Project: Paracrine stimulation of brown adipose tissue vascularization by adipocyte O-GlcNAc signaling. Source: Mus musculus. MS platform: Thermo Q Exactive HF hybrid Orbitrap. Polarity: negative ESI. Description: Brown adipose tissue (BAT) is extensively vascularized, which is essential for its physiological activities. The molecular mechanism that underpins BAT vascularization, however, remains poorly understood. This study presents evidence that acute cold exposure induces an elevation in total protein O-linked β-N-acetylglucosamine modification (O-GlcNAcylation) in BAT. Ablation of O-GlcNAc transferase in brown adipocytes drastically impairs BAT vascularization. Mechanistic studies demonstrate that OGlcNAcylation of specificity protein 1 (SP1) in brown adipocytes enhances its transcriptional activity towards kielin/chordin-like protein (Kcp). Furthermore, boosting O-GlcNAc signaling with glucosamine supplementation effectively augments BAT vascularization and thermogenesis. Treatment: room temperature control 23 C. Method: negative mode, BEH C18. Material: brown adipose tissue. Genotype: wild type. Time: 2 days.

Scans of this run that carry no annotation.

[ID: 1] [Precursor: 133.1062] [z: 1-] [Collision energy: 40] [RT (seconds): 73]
[133.1063, 100]
[115.0038, 5]
[71.0138, 4]
[87.1006, 2]
[85.0740, 1]
[61.9017, 1]
[73.0679, 1]
//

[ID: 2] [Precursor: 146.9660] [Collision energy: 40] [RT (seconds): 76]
[61.9883, 100]
[87.0086, 5]
[120.9510, 4]
[105.8966, 4]
[113.9010, 4]
//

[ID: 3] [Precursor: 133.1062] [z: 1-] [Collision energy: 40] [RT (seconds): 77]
[133.1063, 100]
[115.0039, 10]
[71.0137, 8]
[70.9536, 5]
[106.9434, 5]
//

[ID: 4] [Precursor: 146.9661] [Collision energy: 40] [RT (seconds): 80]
[61.9883, 100]
[75.8175, 5]
[129.1889, 5]
[68.1213, 5]
[56.7749, 5]
[81.7876, 5]
[74.5971, 4]
//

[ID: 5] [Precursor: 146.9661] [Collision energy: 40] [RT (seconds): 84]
[61.9883, 100]
[117.2599, 5]
[82.5319, 5]
[92.3289, 5]
[55.0559, 5]
[65.7119, 5]
[115.8957, 5]
//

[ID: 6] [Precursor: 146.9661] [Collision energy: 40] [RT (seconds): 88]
[61.9883, 100]
[131.8880, 6]
[118.9662, 6]
[71.0524, 5]
[67.9133, 5]
[73.0477, 5]
//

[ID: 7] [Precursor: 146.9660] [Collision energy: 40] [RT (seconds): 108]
[61.9883, 100]
[126.3401, 8]
[94.4756, 7]
[63.6890, 7]
[119.7206, 6]
[111.6786, 6]
[83.6311, 6]
[100.8844, 6]
[70.4898, 6]
[60.3815, 6]
//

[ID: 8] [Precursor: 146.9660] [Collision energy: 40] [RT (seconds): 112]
[61.9883, 100]
[68.2465, 6]
[112.2656, 6]
[51.6787, 5]
[92.6673, 5]
[88.9585, 5]
[71.5731, 5]
[125.3531, 5]
[115.4575, 5]
[72.8472, 5]
//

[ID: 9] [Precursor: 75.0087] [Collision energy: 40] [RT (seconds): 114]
[75.0087, 100]
[72.9931, 5]
//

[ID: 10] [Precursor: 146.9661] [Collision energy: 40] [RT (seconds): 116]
[61.9883, 100]
[54.0053, 4]
[99.9191, 4]
//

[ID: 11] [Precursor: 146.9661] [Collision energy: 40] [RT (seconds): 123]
[61.9883, 100]
[144.9867, 5]
[104.9515, 5]
[95.0013, 4]
//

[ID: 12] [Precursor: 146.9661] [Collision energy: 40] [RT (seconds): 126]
[61.9883, 100]
[62.9597, 5]
[68.0928, 4]
//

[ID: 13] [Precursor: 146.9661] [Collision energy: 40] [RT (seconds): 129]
[61.9883, 100]
[102.0249, 4]
//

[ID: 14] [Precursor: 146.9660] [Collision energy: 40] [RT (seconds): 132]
[61.9882, 100]
[111.7533, 5]
[53.5338, 5]
[136.5673, 4]
[143.1365, 4]
[56.5219, 4]
[50.4425, 4]
//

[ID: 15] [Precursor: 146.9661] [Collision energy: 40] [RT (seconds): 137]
[61.9883, 100]
[97.0930, 5]
[52.9220, 5]
[83.0360, 4]
[84.9770, 4]
//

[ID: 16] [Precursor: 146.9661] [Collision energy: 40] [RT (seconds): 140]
[61.9883, 100]
//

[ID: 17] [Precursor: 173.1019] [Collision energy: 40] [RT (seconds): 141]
[156.0756, 100]
[173.1020, 59]
[74.0158, 36]
//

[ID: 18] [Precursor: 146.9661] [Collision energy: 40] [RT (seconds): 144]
[61.9883, 100]
//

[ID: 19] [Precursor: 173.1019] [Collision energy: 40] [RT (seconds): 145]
[156.0756, 100]
[173.1021, 59]
[74.0158, 36]
//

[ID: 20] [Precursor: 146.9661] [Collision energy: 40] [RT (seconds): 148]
[61.9883, 100]
//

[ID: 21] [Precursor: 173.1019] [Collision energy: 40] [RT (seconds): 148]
[156.0755, 100]
[173.1019, 60]
[74.0158, 40]
//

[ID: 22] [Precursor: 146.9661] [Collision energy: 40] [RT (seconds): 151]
[61.9883, 100]
//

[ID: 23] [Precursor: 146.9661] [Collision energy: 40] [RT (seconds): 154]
[61.9883, 100]
//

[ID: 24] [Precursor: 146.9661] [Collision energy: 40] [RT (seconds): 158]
[61.9883, 100]
//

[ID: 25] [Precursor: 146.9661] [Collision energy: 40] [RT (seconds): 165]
[61.9883, 100]
[110.0681, 4]
//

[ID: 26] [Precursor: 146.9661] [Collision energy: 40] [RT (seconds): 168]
[61.9883, 100]
//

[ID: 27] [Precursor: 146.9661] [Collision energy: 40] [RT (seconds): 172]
[61.9883, 100]
[118.9665, 4]
//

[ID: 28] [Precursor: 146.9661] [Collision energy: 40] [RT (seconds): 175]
[61.9883, 100]
//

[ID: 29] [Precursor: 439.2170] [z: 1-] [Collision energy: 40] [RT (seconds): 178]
[208.1140, 100]
[230.0958, 69]
[439.2171, 31]
[121.0822, 23]
[120.0758, 19]
[135.0980, 9]
[146.0916, 9]
[164.1240, 9]
[302.9884, 7]
[75.0310, 6]
//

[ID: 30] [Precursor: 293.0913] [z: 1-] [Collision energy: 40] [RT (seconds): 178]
[61.9883, 100]
[293.0919, 5]
//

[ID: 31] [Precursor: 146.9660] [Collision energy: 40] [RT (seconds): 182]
[61.9883, 100]
//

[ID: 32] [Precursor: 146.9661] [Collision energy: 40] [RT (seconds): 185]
[61.9883, 100]
//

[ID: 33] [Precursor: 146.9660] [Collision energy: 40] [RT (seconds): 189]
[61.9883, 100]
//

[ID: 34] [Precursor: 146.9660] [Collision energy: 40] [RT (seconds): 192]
[61.9883, 100]
//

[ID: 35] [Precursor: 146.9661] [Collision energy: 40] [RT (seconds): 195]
[61.9883, 100]
//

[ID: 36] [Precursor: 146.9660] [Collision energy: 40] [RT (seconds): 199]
[61.9883, 100]
//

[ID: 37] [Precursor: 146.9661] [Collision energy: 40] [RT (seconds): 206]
[61.9882, 100]
//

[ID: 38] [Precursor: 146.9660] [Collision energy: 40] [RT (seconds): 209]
[61.9883, 100]
//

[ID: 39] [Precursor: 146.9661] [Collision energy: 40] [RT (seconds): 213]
[61.9883, 100]
//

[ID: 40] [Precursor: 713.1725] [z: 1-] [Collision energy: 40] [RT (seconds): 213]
[78.9590, 100]
[713.1725, 59]
[158.9255, 34]
[96.9696, 11]
[615.1950, 7]
[208.0380, 7]
//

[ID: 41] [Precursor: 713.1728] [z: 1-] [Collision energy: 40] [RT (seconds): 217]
[78.9590, 100]
[713.1731, 59]
[158.9255, 34]
[96.9696, 11]
[615.1945, 9]
[208.0381, 7]
[339.0794, 5]
[305.0907, 5]
//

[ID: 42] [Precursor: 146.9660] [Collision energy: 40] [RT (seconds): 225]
[61.9883, 100]
//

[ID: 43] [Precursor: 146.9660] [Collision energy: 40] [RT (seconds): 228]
[61.9883, 100]
//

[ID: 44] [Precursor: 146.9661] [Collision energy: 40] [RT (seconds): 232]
[61.9883, 100]
//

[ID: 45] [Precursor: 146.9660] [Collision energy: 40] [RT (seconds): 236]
[61.9883, 100]
//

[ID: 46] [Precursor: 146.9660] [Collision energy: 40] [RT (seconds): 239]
[61.9883, 100]
//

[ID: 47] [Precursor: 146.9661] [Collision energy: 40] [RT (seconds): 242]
[61.9883, 100]
//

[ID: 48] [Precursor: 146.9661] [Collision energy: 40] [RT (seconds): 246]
[61.9883, 100]
//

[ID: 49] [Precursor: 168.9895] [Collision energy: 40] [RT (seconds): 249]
[168.9894, 100]
[58.9686, 6]
[156.0969, 6]
[74.9921, 6]
//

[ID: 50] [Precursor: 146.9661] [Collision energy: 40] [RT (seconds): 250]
[61.9883, 100]
//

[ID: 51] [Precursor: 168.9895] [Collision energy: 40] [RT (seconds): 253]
[168.9895, 100]
[101.0829, 8]
[79.9975, 6]
[64.0815, 6]
[57.0615, 6]
//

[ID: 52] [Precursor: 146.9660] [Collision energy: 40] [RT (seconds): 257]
[61.9883, 100]
//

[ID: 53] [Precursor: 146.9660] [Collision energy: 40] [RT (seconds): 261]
[61.9883, 100]
//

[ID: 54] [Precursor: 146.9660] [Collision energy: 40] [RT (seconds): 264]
[61.9883, 100]
//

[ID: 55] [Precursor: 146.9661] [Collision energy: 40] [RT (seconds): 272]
[61.9883, 100]
//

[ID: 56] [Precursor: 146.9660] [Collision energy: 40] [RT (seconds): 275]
[61.9883, 100]
//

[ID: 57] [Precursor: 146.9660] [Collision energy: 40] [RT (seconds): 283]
[61.9883, 100]
//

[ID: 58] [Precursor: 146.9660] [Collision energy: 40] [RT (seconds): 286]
[61.9883, 100]
//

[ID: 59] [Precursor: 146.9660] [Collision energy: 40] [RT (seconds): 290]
[61.9883, 100]
//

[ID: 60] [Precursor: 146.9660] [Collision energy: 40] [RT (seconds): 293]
[61.9883, 100]
//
